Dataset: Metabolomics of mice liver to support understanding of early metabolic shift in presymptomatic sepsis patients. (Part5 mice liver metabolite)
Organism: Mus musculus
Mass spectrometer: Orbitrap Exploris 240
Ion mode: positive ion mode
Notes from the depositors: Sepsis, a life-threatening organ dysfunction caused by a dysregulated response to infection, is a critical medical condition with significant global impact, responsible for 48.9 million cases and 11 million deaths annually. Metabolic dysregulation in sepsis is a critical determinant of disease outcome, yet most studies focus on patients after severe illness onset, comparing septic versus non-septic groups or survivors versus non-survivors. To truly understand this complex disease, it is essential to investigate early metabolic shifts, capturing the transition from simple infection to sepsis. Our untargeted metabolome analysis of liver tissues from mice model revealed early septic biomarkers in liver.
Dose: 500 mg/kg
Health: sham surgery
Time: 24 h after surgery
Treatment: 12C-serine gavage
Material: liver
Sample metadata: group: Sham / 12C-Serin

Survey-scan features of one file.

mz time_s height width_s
155.107 440 9.5e5 4
783.431 442 1.6e6 3
783.499 442 1.0e6 3
839.322 442 8.7e5 5
783.367 442 8.6e5 5
734.591 442 7.1e5 3
783.568 442 1.4e6 3
839.462 442 1.1e6 5
783.631 442 1.1e6 6
839.533 442 1.1e6 3
810.988 443 4.6e5 7
688.599 444 1.5e6 3
782.171 444 1.3e6 4
183.138 444 1.2e6 3
758.415 444 1.1e6 4
866.760 444 1.1e6 3
867.048 444 8.3e5 3
885.483 444 1.6e6 3
788.809 444 1.4e6 5
688.709 444 1.3e6 3
885.627 444 1.1e6 3
775.172 444 1.1e6 3
758.542 444 1.1e6 5
884.907 444 9.8e5 3
758.792 444 7.8e5 3
805.190 445 1.6e6 3
805.316 445 1.0e6 3
919.788 445 9.0e5 3
739.705 447 8.2e5 4
771.773 448 1.4e6 4
839.442 448 1.2e6 5
857.118 448 9.1e5 6
857.379 448 7.0e5 4
748.910 448 7.0e5 6
771.606 448 1.4e6 4
309.227 448 1.1e6 4
770.837 449 1.2e6 3
810.426 449 7.1e5 7
203.086 449 6.5e5 13
771.436 450 1.2e6 4
